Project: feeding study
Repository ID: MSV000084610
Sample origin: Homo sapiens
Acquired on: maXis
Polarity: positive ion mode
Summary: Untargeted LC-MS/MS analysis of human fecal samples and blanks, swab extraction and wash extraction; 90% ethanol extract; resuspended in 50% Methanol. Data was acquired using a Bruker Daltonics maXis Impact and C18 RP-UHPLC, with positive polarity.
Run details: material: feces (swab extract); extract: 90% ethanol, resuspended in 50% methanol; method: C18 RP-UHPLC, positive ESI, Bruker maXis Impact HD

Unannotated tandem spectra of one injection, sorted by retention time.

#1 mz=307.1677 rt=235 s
83.0849: 22
108.0797: 7
121.0983: 9
122.0599: 5
123.0804: 8
124.0775: 12
126.0904: 48
130.9991: 6
133.0667: 4
135.0466: 5
136.0755: 45
137.1001: 5
138.0912: 58
142.0502: 4
148.0760: 6
150.0518: 5
163.1072: 5
164.0703: 100
166.0859: 61
167.0868: 7
175.0285: 5
179.1116: 4
180.0998: 18
182.0819: 6
187.1113: 5
195.1063: 5
205.1488: 5
211.0695: 6
247.0988: 6
249.1540: 5
251.0912: 6
251.1194: 6
263.1801: 7
289.1395: 6
291.1702: 21
305.1565: 16

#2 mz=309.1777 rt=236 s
83.0858: 28
109.0663: 5
116.0621: 5
121.0639: 7
121.1041: 5
123.0427: 7
123.0799: 13
124.0770: 14
125.0800: 4
126.0908: 100
127.0945: 11
131.0850: 8
136.0784: 21
137.0940: 5
138.0916: 44
139.0962: 5
145.0993: 13
148.0752: 6
152.0692: 9
153.0539: 5
164.0700: 35
166.0865: 96
167.0885: 6
169.0471: 5
180.1024: 10
181.0835: 8
204.1027: 14
205.1399: 5
249.1654: 6
253.1392: 10
256.0517: 6
263.1703: 7
289.1379: 8
291.1695: 28
307.1522: 62
307.1970: 12

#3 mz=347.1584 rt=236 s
84.0800: 5
95.0856: 7
99.0441: 6
109.0667: 5
110.0670: 6
123.0418: 12
123.0796: 5
133.0657: 6
148.0724: 16
151.0381: 5
153.0498: 8
180.1019: 5
191.0668: 5
197.0779: 7
199.0546: 5
203.1038: 9
204.0626: 72
213.0384: 4
215.0558: 6
217.0800: 5
222.0736: 6
223.0643: 5
230.0805: 6
233.0768: 5
347.1595: 100

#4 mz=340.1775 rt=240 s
81.0672: 20
95.0875: 33
110.0695: 18
111.0438: 18
111.0801: 21
124.0789: 25
126.0914: 39
129.0540: 27
136.0753: 25
137.0570: 19
139.0060: 31
144.0759: 20
149.0810: 26
153.0240: 33
153.0917: 20
164.0693: 100
166.0942: 19
169.0450: 18
180.1021: 32
183.0643: 51
207.0589: 18
209.0506: 23
209.0786: 92
210.0802: 19
227.0583: 32
245.0630: 39
251.1295: 19

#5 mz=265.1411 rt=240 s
95.0873: 12
109.0642: 6
112.9904: 8
117.0673: 8
119.0813: 7
121.0601: 11
122.0726: 5
123.0447: 6
123.0813: 12
131.0040: 6
131.0739: 7
137.0963: 9
139.0746: 13
142.0798: 7
145.0488: 6
145.1032: 17
149.0972: 10
153.0205: 8
157.0175: 6
161.0928: 11
163.1100: 8
173.0984: 7
179.1033: 9
188.0893: 6
189.0459: 9
191.1056: 9
205.1284: 7
209.0476: 17
209.0778: 15
227.0565: 20
245.0653: 7
249.1425: 10
263.1349: 7
265.1396: 100

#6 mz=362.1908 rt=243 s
89.0585: 14
100.9905: 17
137.0669: 13
139.0032: 12
156.1385: 22
160.1073: 13
166.0897: 21
180.1004: 17
181.0834: 15
182.0876: 15
183.0727: 12
193.0674: 14
227.0604: 20
231.0603: 12
277.0939: 20
277.1309: 14
279.0818: 13
288.0830: 12
317.1528: 15
337.6721: 12
345.1535: 17
346.2485: 42
359.6846: 13
362.1905: 100

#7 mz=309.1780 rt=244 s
83.0858: 57
84.0799: 6
93.0713: 5
95.0842: 7
108.0462: 4
108.0819: 5
110.0605: 5
115.0746: 4
121.0628: 4
123.0796: 11
126.0912: 78
127.0942: 11
136.0804: 7
138.0926: 34
139.0745: 7
148.0777: 8
153.0204: 5
157.0165: 6
161.0940: 7
163.0742: 8
166.0858: 100
167.0898: 9
179.0654: 7
190.0915: 4
218.1140: 5
219.1002: 4
237.1094: 5
243.0861: 5
249.1088: 6
251.0860: 8
251.1248: 8
253.1022: 6
263.1722: 8
270.0174: 5
291.1705: 31
307.1514: 46

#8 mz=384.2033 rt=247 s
83.0867: 11
89.0590: 11
95.0858: 7
97.0655: 6
111.0832: 7
115.0747: 13
121.1002: 7
123.0415: 7
130.0861: 6
135.0780: 6
138.0992: 7
139.0772: 7
151.0741: 11
152.0586: 7
163.0308: 6
166.0898: 8
167.0686: 8
180.1010: 21
189.0440: 7
189.0895: 8
193.0645: 8
193.0822: 10
197.0778: 10
205.1346: 7
209.0839: 8
223.0924: 8
223.1506: 7
225.1099: 8
237.1078: 15
249.1115: 7
256.0153: 7
256.1433: 7
293.0987: 6
307.1238: 7
382.2326: 9
384.2036: 100

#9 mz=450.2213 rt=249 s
97.0636: 9
105.0336: 17
123.0794: 8
126.0891: 7
136.0756: 25
164.0701: 87
165.0706: 8
168.1017: 10
180.1027: 19
181.0862: 10
182.0822: 30
189.1069: 7
190.0495: 22
197.1633: 8
207.1115: 10
208.0956: 9
216.1060: 7
218.0417: 7
233.0782: 100
234.0808: 23
236.0536: 24
237.1095: 48
239.0592: 15
239.1275: 8
254.0650: 15
257.0681: 12
262.1096: 9
272.0918: 11
275.0805: 7
285.0634: 8
289.1153: 12
307.1256: 22
308.1114: 11
325.1400: 43
433.2693: 10
448.2025: 7

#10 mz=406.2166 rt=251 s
99.0448: 4
105.0311: 4
120.0525: 7
121.0979: 4
126.0893: 5
131.0036: 5
133.0858: 7
135.0785: 5
157.0168: 7
157.1282: 4
161.0623: 4
163.0263: 4
179.0045: 5
179.0358: 5
179.1074: 4
180.1001: 7
183.0610: 5
209.0783: 6
215.0230: 5
215.1146: 4
217.0881: 7
233.0789: 54
234.0786: 8
259.0827: 5
262.1185: 5
277.0990: 5
295.1182: 4
301.1502: 4
309.1672: 6
345.1756: 5
349.1586: 5
389.2427: 5
403.2121: 5
403.7114: 6
404.1938: 5
406.2153: 100

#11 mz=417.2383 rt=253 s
87.0427: 16
89.0605: 58
101.0581: 15
102.0693: 14
109.0645: 14
110.0703: 21
120.0802: 16
123.0401: 45
126.0908: 28
133.0854: 64
135.0820: 15
139.0094: 18
167.0723: 26
168.1015: 32
173.0766: 16
177.1115: 78
180.1029: 20
183.0647: 15
189.0420: 15
194.1051: 26
197.0811: 14
206.1130: 16
209.0776: 64
213.1153: 22
215.0899: 16
220.1311: 17
233.0765: 100
249.1597: 15
255.1200: 35
274.1065: 15
292.1194: 21
293.1170: 15
293.1487: 33
295.1624: 36
305.1593: 14
391.1906: 14

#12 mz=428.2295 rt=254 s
89.0591: 3
107.0858: 3
120.0828: 3
123.0407: 4
133.0819: 3
151.0721: 3
153.0228: 3
159.1164: 3
161.0605: 3
177.1306: 3
179.1024: 3
180.1024: 7
189.0417: 6
199.0981: 4
207.0531: 3
209.0772: 5
218.0974: 3
221.1124: 3
233.0762: 5
236.1242: 3
251.0959: 3
265.1033: 3
267.1139: 8
295.1554: 5
302.1396: 9
303.1392: 5
304.1415: 3
305.1476: 3
365.1447: 3
383.1729: 3
403.2031: 3
425.2204: 7
425.2596: 5
425.7198: 15
426.2643: 6
428.2300: 100

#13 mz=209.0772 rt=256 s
77.0381: 12
83.0483: 10
84.9595: 5
95.0487: 6
105.0333: 100
119.0845: 6
121.0633: 7
121.1010: 6
123.0821: 6
135.0817: 5
149.0590: 42
157.0193: 5
175.0262: 6

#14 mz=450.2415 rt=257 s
89.0585: 4
123.0423: 3
123.0779: 3
126.0924: 3
133.0830: 6
137.0585: 3
139.0059: 2
144.0761: 2
153.0535: 2
157.0158: 2
164.0703: 2
166.0857: 3
180.1011: 11
205.0387: 3
209.0772: 3
218.0959: 3
227.0460: 2
233.0773: 11
237.1160: 4
239.1284: 2
251.0929: 2
262.1105: 2
267.1155: 3
267.1547: 4
274.1144: 2
277.0963: 2
287.1491: 2
308.1108: 3
323.1455: 3
357.1239: 2
375.1125: 2
391.2069: 2
447.2353: 13
447.7388: 10
448.2483: 5
450.2426: 100

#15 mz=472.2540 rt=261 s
109.0654: 7
121.0998: 8
123.0399: 15
137.0597: 9
139.0039: 7
157.0175: 7
173.0756: 7
178.0873: 7
179.0637: 12
179.1077: 7
180.1026: 21
193.0840: 11
195.1071: 7
196.1297: 14
197.0759: 13
207.0938: 7
209.0771: 22
212.1283: 9
214.1469: 9
233.0758: 7
251.1230: 9
253.1071: 7
255.1189: 15
265.1893: 7
267.1164: 14
281.1415: 10
283.1117: 13
291.2013: 7
293.1702: 7
325.1576: 10
344.1687: 9
345.1777: 27
346.1724: 11
469.2486: 18
470.2820: 12
472.2544: 100

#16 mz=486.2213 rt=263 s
108.0443: 13
123.0412: 4
124.0747: 9
138.0904: 53
164.0692: 5
168.0648: 61
169.0676: 6
180.1004: 12
182.0802: 45
183.0816: 6
209.0785: 7
244.0939: 6
258.1087: 4
268.0938: 5
271.1070: 8
272.1028: 4
286.1071: 9
289.1180: 18
296.0920: 5
304.1161: 14
327.1328: 4
331.1301: 9
345.1436: 100
346.1466: 21
347.1494: 5
349.1378: 62
350.1417: 16
484.3015: 9

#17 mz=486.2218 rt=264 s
108.0435: 8
123.0409: 6
124.0757: 5
126.0919: 4
138.0898: 38
139.0937: 8
140.0695: 7
150.0531: 7
156.0765: 5
164.0674: 6
168.0643: 50
168.0976: 4
169.0695: 6
180.1008: 18
181.0810: 5
182.0807: 39
183.0830: 4
209.0775: 10
224.0931: 4
244.0955: 6
255.1204: 4
267.1176: 6
268.0944: 5
271.1074: 14
272.0919: 6
285.1273: 6
286.1066: 10
289.1177: 22
290.1186: 4
304.1141: 8
331.1275: 6
345.1426: 100
346.1447: 19
349.1375: 56
350.1413: 14
484.2986: 11

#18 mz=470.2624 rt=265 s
126.0903: 4
166.0860: 16
180.1010: 10
285.1580: 9
343.1624: 7
344.1714: 39
345.1793: 100
346.1820: 21
470.2615: 38

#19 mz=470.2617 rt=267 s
126.0905: 4
166.0852: 9
180.1009: 5
344.1708: 6
345.1790: 100
346.1821: 24
470.2622: 63

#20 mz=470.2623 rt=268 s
126.0913: 6
166.0859: 11
180.1012: 6
285.1598: 6
344.1722: 6
345.1794: 100
346.1825: 24
470.2622: 48

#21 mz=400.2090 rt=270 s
86.0965: 13
95.0860: 6
115.9603: 4
123.0407: 9
126.0915: 4
127.0934: 5
137.0578: 4
138.0913: 6
142.0842: 15
151.0292: 6
153.0950: 5
175.0291: 6
181.0850: 10
184.1285: 5
193.0821: 4
203.0972: 4
208.0496: 4
209.0786: 5
211.0880: 5
225.0682: 6
227.1751: 4
229.1113: 4
241.1581: 5
252.1023: 4
255.1187: 11
255.1671: 6
268.1195: 4
271.1099: 5
310.1788: 4
313.1476: 5
338.1715: 13
339.1783: 6
356.1800: 5
362.1472: 4
383.2046: 4
400.2093: 100

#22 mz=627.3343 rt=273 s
123.0419: 8
137.0544: 10
180.1007: 17
181.0830: 10
197.0769: 12
209.0771: 10
295.1097: 8
303.1682: 10
321.1461: 8
329.1565: 9
341.1530: 8
344.1718: 11
345.1414: 8
359.1606: 22
367.2009: 8
369.1803: 8
377.1688: 100
378.1713: 24
424.2236: 11
466.2285: 23
467.2267: 19
468.2178: 7
484.2399: 19
485.2336: 10
486.2359: 8
502.2504: 62
503.2458: 28
504.2566: 9
542.0150: 9
591.3154: 11
592.3135: 11
609.3271: 9
624.0312: 50
625.0338: 9
625.3032: 13
627.3286: 9

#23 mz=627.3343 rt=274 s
123.0399: 14
137.0548: 16
180.1009: 33
195.1004: 11
209.0794: 21
211.0931: 13
263.1249: 11
267.1172: 19
295.1102: 14
298.1466: 13
301.1540: 12
320.1459: 13
337.1664: 12
337.1939: 11
341.1647: 12
353.1880: 11
359.1580: 13
360.1423: 35
377.1703: 100
378.1660: 25
379.1767: 11
466.2256: 15
467.2204: 37
484.2439: 36
485.2245: 28
502.2509: 73
503.2398: 51
504.2428: 29
591.3151: 13
592.3110: 10
609.3306: 12
610.3060: 17
624.0280: 82
625.0292: 12
625.3141: 18
627.3291: 12

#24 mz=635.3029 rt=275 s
180.1008: 9
283.1161: 5
329.1573: 4
343.1255: 20
357.1484: 5
510.2194: 100
511.2259: 31
635.3007: 38

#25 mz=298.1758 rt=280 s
83.0853: 42
96.0822: 7
108.0794: 9
109.0630: 6
122.0960: 7
124.0743: 17
126.0900: 71
127.0937: 8
134.0949: 6
136.0738: 8
148.0759: 12
152.0699: 27
160.0748: 10
166.0849: 63
167.0921: 8
178.0849: 23
180.1013: 22
198.1129: 10
199.1206: 13
211.1206: 23
212.1275: 26
213.1377: 33
224.1376: 7
225.1374: 19
226.1434: 12
227.1539: 9
229.0732: 6
239.1569: 6
267.1463: 6
270.1348: 9
271.1417: 19
272.1491: 21
273.1553: 12
284.1466: 7
285.1562: 100
286.1663: 21

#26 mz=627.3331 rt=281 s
123.0402: 14
126.0905: 16
166.0876: 13
180.1017: 23
209.0757: 12
295.1064: 12
301.1503: 11
303.1661: 13
311.1424: 14
343.1624: 13
344.1707: 10
345.1490: 12
353.1884: 10
361.1764: 14
363.1546: 10
377.1685: 83
378.1708: 23
442.2274: 11
466.2307: 45
467.2377: 26
468.2437: 43
469.2495: 17
484.2399: 34
485.2340: 13
486.2570: 11
502.2511: 100
503.2500: 33
591.3098: 15
592.3143: 15
593.3257: 33
594.3300: 10
609.3248: 23
610.3209: 12
624.0278: 52
625.0244: 11
625.3130: 20

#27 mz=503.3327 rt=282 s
95.0847: 3
107.0848: 3
109.0648: 3
119.0830: 3
121.1005: 6
123.0403: 5
123.0789: 3
133.1005: 8
145.1003: 6
147.1183: 3
159.1140: 4
163.1074: 3
171.1153: 5
173.1325: 5
175.1468: 7
180.1018: 3
187.1482: 14
189.1635: 3
193.1561: 3
195.0989: 3
209.0769: 5
215.1406: 4
216.1465: 3
233.1523: 6
243.1723: 3
251.1613: 5
252.1626: 3
269.1902: 6
333.2025: 10
345.1401: 3
375.1505: 7
376.1565: 6
421.3049: 3
467.3086: 3
485.3197: 4
503.3327: 100

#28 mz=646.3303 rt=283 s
180.1001: 18
197.0763: 21
209.0755: 19
292.1171: 15
303.1678: 20
320.1454: 18
323.1405: 13
327.1733: 12
329.1535: 19
345.1364: 15
359.1586: 27
360.1421: 40
361.1494: 15
365.1607: 14
377.1682: 52
378.1516: 28
379.1553: 16
395.1778: 21
399.1887: 16
425.2093: 20
443.2203: 17
466.2300: 67
467.2197: 39
468.2244: 18
484.2374: 39
485.2251: 62
486.2367: 19
502.2505: 84
503.2396: 100
504.2364: 54
505.2402: 14
591.3118: 33
592.2995: 28
609.3262: 21
610.3152: 22
628.3178: 39

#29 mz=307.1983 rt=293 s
97.0636: 10
99.0436: 5
109.0997: 4
115.0710: 4
117.0689: 5
120.0817: 5
122.0956: 96
123.0434: 6
123.0816: 9
123.1009: 13
126.0913: 7
136.0723: 6
137.0561: 4
138.0905: 11
151.0318: 5
157.0152: 6
159.1128: 5
163.0710: 5
163.1081: 6
164.0678: 7
164.1068: 14
165.0868: 8
175.0254: 5
176.0779: 5
179.0659: 7
180.0997: 32
181.1058: 4
182.1152: 100
183.1206: 10
237.1072: 6
247.1254: 6
247.1748: 5
249.1085: 5
251.1215: 10
301.1559: 4
305.1576: 45

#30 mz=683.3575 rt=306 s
126.0907: 7
176.1052: 7
194.1153: 34
195.1188: 4
204.0997: 19
220.0944: 11
266.0998: 100
267.1045: 14
293.1824: 5
303.1676: 35
304.1703: 8
319.1979: 18
320.2022: 5
329.1824: 4
391.1833: 16
470.2635: 4
595.3422: 5

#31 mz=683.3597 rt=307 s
126.0903: 7
168.1005: 4
176.1050: 5
192.0992: 7
194.1165: 42
195.1183: 5
204.1009: 16
209.0764: 4
220.0945: 12
266.1003: 100
267.1050: 18
303.1678: 32
304.1718: 6
319.1989: 18
345.1760: 4
391.1837: 12
470.2625: 6
595.3420: 6

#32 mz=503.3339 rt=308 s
95.0842: 16
97.0657: 13
123.0396: 27
123.0825: 8
126.0903: 12
133.0999: 11
135.1154: 11
137.0561: 11
139.0075: 14
139.0695: 9
165.0871: 10
169.0819: 15
173.1333: 15
180.1025: 15
181.0826: 10
187.1468: 13
195.0952: 9
197.0757: 15
197.1148: 9
209.0782: 19
221.1153: 8
223.0926: 8
237.1092: 12
255.1190: 16
261.1067: 62
261.1436: 11
265.1013: 16
267.1193: 19
267.1575: 11
279.1573: 13
333.1646: 10
333.2071: 11
467.1978: 12
501.2751: 11
501.3246: 9
503.3307: 100

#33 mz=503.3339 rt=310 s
99.0462: 5
119.0848: 5
123.0413: 7
123.0801: 6
133.1006: 9
137.0566: 3
139.0059: 3
139.0761: 3
147.1146: 4
169.0850: 5
173.1316: 5
175.1475: 5
179.1048: 3
180.1021: 6
181.0846: 6
187.1475: 7
189.1608: 5
193.0850: 3
197.0774: 5
209.0776: 4
215.1439: 7
233.1540: 11
237.1070: 3
251.1635: 4
261.1075: 11
267.1178: 5
287.1992: 3
295.1480: 4
315.1959: 5
333.2065: 3
449.3053: 4
467.3146: 3
485.3245: 19
486.3289: 6
501.3238: 5
503.3339: 100

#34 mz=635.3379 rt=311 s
123.0393: 4
123.0800: 4
137.0556: 5
148.0710: 8
180.1004: 10
181.0849: 7
197.0782: 10
202.0826: 30
203.0913: 5
204.0627: 13
206.0770: 6
209.0765: 6
223.0931: 6
237.1075: 4
253.1442: 4
269.1357: 4
281.1361: 6
283.1086: 6
327.1653: 16
329.1490: 5
331.1611: 100
332.1633: 20
337.1588: 4
357.1502: 5
632.3287: 4
633.3344: 5
635.3372: 16

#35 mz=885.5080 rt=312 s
123.0422: 2
180.1026: 1
181.0812: 1
197.0784: 2
209.0805: 1
211.0909: 1
283.1158: 1
291.1594: 1
303.1682: 1
341.1565: 1
343.1655: 5
344.1730: 1
397.1802: 1
415.1935: 1
423.2305: 1
459.2263: 1
466.2262: 2
467.2357: 2
468.2534: 4
501.2512: 1
591.3137: 7
592.3252: 2
593.3398: 2
594.3318: 1
633.3227: 2
634.3303: 2
635.3376: 1
636.3455: 1
758.4039: 2
759.4050: 3
760.4267: 12
761.4257: 8
762.4331: 1
882.4732: 1
883.4923: 18
885.5096: 100

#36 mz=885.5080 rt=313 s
123.0423: 1
123.0771: 1
137.0582: 1
180.1006: 1
181.0823: 1
197.0793: 1
209.0781: 1
237.1127: 1
267.1167: 1
343.1657: 6
344.1650: 1
345.1489: 1
388.1653: 1
403.1938: 1
466.2269: 1
467.2366: 1
468.2474: 4
469.1986: 1
469.2466: 1
561.3105: 1
591.3176: 1
592.3250: 1
593.3315: 2
594.3339: 1
633.3300: 1
634.3273: 1
635.3370: 2
636.3381: 1
758.4030: 1
759.4135: 1
760.4245: 11
761.4300: 5
762.4386: 2
882.4698: 1
883.4950: 8
885.5085: 100

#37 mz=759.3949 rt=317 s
123.0421: 26
133.0857: 9
137.0600: 12
183.0597: 11
195.1005: 9
197.0775: 25
210.1255: 14
211.0894: 9
223.0927: 19
251.1215: 9
252.1372: 30
253.1075: 9
255.1211: 10
267.1183: 9
270.1490: 93
271.1219: 11
271.1520: 15
280.1340: 88
281.1353: 23
303.1704: 100
304.1755: 23
329.1584: 9
335.2124: 12
342.1335: 27
343.1654: 11
377.2206: 17
395.2316: 84
396.2389: 22
397.1733: 10
405.2129: 13
443.2224: 12
470.2664: 41
471.2721: 20
595.3491: 39
596.3512: 16
757.3946: 10

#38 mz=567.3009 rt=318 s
73.0289: 5
80.0551: 5
87.0453: 3
89.0599: 13
102.0675: 7
121.1020: 3
123.0420: 3
124.0809: 7
131.0719: 3
133.0865: 21
135.1162: 2
144.0768: 6
146.0930: 4
149.0960: 3
159.1159: 3
166.0903: 3
173.1321: 3
175.1484: 6
177.1122: 13
187.1490: 5
189.1647: 8
205.1582: 3
217.1600: 5
221.1398: 3
233.1528: 3
235.1701: 8
263.1625: 3
271.2067: 4
317.2117: 7
331.1226: 5
405.3175: 4
423.3270: 4
469.3314: 3
487.3440: 27
488.3449: 7
567.2983: 100

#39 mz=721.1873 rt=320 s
80.0543: 13
87.0456: 12
89.0602: 71
90.0632: 7
102.0676: 27
123.0416: 14
124.0811: 39
131.0704: 9
133.0867: 100
134.0905: 8
137.0588: 10
144.0774: 21
146.0941: 18
155.1008: 20
166.0899: 20
175.0301: 7
177.1136: 49
181.0863: 11
188.1026: 15
193.0858: 7
197.0798: 12
223.0948: 12
237.1090: 14
253.1406: 8
254.1445: 8
255.1210: 17
269.1378: 9
329.1524: 10
345.1535: 7
349.1940: 7
381.1835: 8
385.1832: 10
403.1980: 8
415.1992: 7
719.3640: 11
719.4130: 10

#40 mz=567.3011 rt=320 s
73.0285: 17
89.0606: 32
102.0679: 9
107.0870: 8
123.0425: 13
124.0808: 24
133.0865: 43
137.0579: 8
137.0959: 8
144.0769: 9
146.0942: 7
165.0537: 7
175.1509: 7
177.1119: 24
180.1019: 10
181.0840: 11
195.1016: 7
209.0797: 10
235.1719: 12
237.1097: 10
251.1214: 7
257.1657: 30
267.1264: 10
281.1389: 7
285.1287: 9
295.1145: 9
295.1537: 7
309.1290: 7
311.1534: 7
317.2126: 11
323.1494: 12
405.3156: 8
487.3453: 30
488.3514: 8
565.3782: 13
567.3012: 100
